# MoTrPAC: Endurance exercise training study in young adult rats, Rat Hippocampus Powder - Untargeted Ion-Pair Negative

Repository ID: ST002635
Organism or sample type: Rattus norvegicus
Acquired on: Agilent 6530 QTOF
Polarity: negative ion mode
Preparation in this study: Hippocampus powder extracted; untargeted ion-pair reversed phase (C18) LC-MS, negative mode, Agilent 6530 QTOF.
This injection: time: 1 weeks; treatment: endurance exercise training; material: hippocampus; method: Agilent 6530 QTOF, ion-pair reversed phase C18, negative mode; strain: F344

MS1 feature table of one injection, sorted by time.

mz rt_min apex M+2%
226.995 11.51 1.9e3 -
402.297 11.52 2.6e3 -
399.323 11.52 2.3e3 -
910.147 11.52 1.6e3 -
372.214 11.54 3.3e3 -
339.301 11.54 1.3e3 -
162.998 11.54 1.1e3 -
612.250 11.56 1.4e3 -
967.056 11.56 1.3e3 -
366.265 11.57 3.8e3 -
161.914 11.59 1.2e3 -
168.990 11.67 2.6e3 -
477.184 11.67 2.1e3 -
316.921 11.72 2.2e3 -
231.943 11.72 1.6e3 -
656.832 11.79 1.9e3 -
259.002 11.81 1.8e3 -
339.302 11.86 3.6e3 -
485.334 11.89 1.2e3 -
59.015 11.91 3.3e3 -
1081.720 11.91 1.6e3 -
340.305 11.92 1.4e3 -
244.986 11.94 3.6e3 -
509.190 11.94 1.4e3 -
180.990 11.94 1.3e3 -
1166.697 11.96 1.5e3 -
343.260 11.96 1.1e3 -
911.765 11.97 2.0e3 -
730.620 11.97 9.7e2 -
513.991 11.97 9.7e2 -
401.899 11.99 1.7e3 -
808.597 12.04 1.1e3 -
741.809 12.06 2.2e3 -
996.742 12.07 1.7e3 -
357.312 12.07 9.7e2 -
486.877 12.09 1.8e3 -
571.854 12.09 1.6e3 -
432.272 12.11 2.4e3 -
826.787 12.11 2.3e3 -
1141.343 12.12 2.2e3 37
1163.325 12.12 1.4e3 -
836.151 12.12 1.0e3 -
554.008 12.16 1.0e3 -
115.921 12.17 1.7e3 -
551.031 12.19 1.7e3 -
472.004 12.19 1.5e3 -
387.026 12.19 1.3e3 -
715.038 12.19 1.1e3 -
377.189 12.19 9.7e2 -
513.994 12.19 9.6e2 -
119.035 12.21 1.4e3 -
636.012 12.21 1.1e3 -
675.024 12.21 1.0e3 -
59.015 12.22 3.0e3 -
627.019 12.22 1.7e3 -
547.990 12.22 1.6e3 -
217.003 12.22 1.4e3 -
669.006 12.22 1.0e3 -
389.241 12.22 9.7e2 -
589.979 12.24 1.4e3 -
538.998 12.24 1.4e3 -
381.009 12.26 2.1e3 -
545.016 12.26 2.0e3 -
465.987 12.26 1.8e3 -
427.356 12.26 1.5e3 -
662.989 12.26 1.3e3 -
703.006 12.26 1.2e3 -
299.006 12.26 1.0e3 -
225.927 12.27 2.6e3 -
430.330 12.27 1.5e3 -
621.001 12.27 1.4e3 -
705.977 12.27 1.2e3 -
629.995 12.27 1.2e3 -
425.972 12.27 1.1e3 -
463.013 12.29 3.0e3 -
422.998 12.29 1.4e3 -
468.962 12.29 1.3e3 -
386.232 12.29 1.1e3 -
583.960 12.29 1.0e3 -
276.992 12.29 1.0e3 -
505.004 12.31 1.5e3 -
623.977 12.31 1.0e3 -
456.996 12.31 9.6e2 -
587.007 12.34 1.4e3 -
507.976 12.34 1.1e3 -
671.982 12.36 1.3e3 -
1040.037 12.36 1.3e3 -
735.792 12.36 1.2e3 -
580.986 12.37 1.1e3 -
395.882 12.42 1.2e3 -
592.953 12.44 9.6e2 -
414.261 12.46 2.5e3 -
911.471 12.46 9.6e2 -
405.227 12.47 1.0e3 -
924.125 12.47 9.4e2 -
115.921 12.49 1.4e3 -
1051.943 12.51 9.9e2 -
1062.020 12.52 3.3e3 -
805.986 12.52 1.8e3 -
966.001 12.52 1.6e3 -
565.838 12.54 9.7e2 -
112.986 12.56 2.0e3 -
294.981 12.57 1.3e3 -
820.769 12.57 1.1e3 -
671.048 12.62 9.5e2 -
511.023 12.66 1.3e3 -
990.725 12.67 1.1e3 -
484.375 12.67 1.0e3 -
636.008 12.67 9.5e2 -
697.048 12.71 1.0e3 -
751.028 12.71 9.8e2 -
661.011 12.74 1.1e3 -
687.031 12.74 1.0e3 -
1160.681 12.77 1.0e3 -
697.042 12.81 1.1e3 -
474.232 12.81 1.1e3 -
326.989 12.81 9.5e2 -
749.047 12.82 1.3e3 -
645.032 12.82 1.2e3 -
547.028 12.82 1.1e3 -
647.036 12.82 9.5e2 -
629.028 12.84 9.8e2 -
589.024 12.86 1.1e3 -
593.026 12.87 1.5e3 -
735.045 12.87 1.2e3 -
425.339 12.87 1.1e3 -
639.034 12.87 1.0e3 -
747.035 12.87 9.6e2 -
667.032 12.89 1.3e3 -
633.039 12.89 1.3e3 -
637.029 12.89 1.2e3 -
769.020 12.89 1.1e3 -
1040.038 12.89 1.0e3 -
400.246 12.91 9.7e2 -
719.030 12.92 1.2e3 -
339.301 12.92 9.8e2 -
745.045 12.94 1.1e3 -
771.031 12.94 1.0e3 -
665.041 12.96 1.3e3 -
643.050 12.96 1.2e3 -
636.018 12.96 1.1e3 -
695.031 12.96 1.1e3 -
737.043 12.96 1.0e3 -
390.000 12.96 9.5e2 -
717.031 12.97 1.2e3 -
619.035 12.97 1.1e3 -
593.037 12.99 1.7e3 -
827.046 12.99 1.2e3 -
474.980 12.99 1.0e3 -
635.035 12.99 1.0e3 -
143.991 12.99 1.0e3 -
873.059 12.99 9.6e2 -
558.329 13.00 2.0e3 -
555.353 13.00 1.5e3 -
428.276 13.00 1.4e3 -
739.040 13.00 1.4e3 -
589.033 13.00 1.3e3 -
623.052 13.00 1.2e3 -
851.030 13.00 1.0e3 -
691.040 13.02 1.6e3 -
627.034 13.02 1.5e3 -
661.034 13.02 1.2e3 -
573.033 13.02 1.2e3 -
617.039 13.02 1.1e3 -
881.043 13.02 1.0e3 -
899.053 13.02 1.0e3 -
706.050 13.02 9.9e2 -
607.038 13.04 1.5e3 -
671.036 13.04 1.3e3 -
689.040 13.04 1.2e3 -
817.042 13.04 1.1e3 -
641.044 13.04 9.9e2 -
801.033 13.05 1.3e3 -
767.044 13.05 1.3e3 -
545.028 13.05 1.0e3 -
875.036 13.05 9.5e2 -
655.033 13.07 1.2e3 -
505.012 13.09 1.1e3 -
385.270 13.09 9.6e2 -
611.035 13.10 1.3e3 -
577.030 13.10 1.2e3 -
843.040 13.10 1.1e3 -
469.029 13.12 2.0e3 -
683.039 13.12 1.7e3 -
789.046 13.12 1.6e3 -
609.036 13.12 1.4e3 -
859.032 13.12 1.3e3 -
575.034 13.12 1.2e3 -
635.045 13.12 1.2e3 -
581.033 13.12 1.2e3 -
807.031 13.12 1.1e3 -
911.038 13.12 1.1e3 -
686.030 13.12 9.8e2 -
677.032 13.14 1.6e3 -
615.030 13.14 1.5e3 -
629.037 13.14 1.5e3 -
647.045 13.14 1.5e3 -
401.338 13.14 1.3e3 -
681.044 13.14 1.2e3 -
553.030 13.14 1.0e3 -
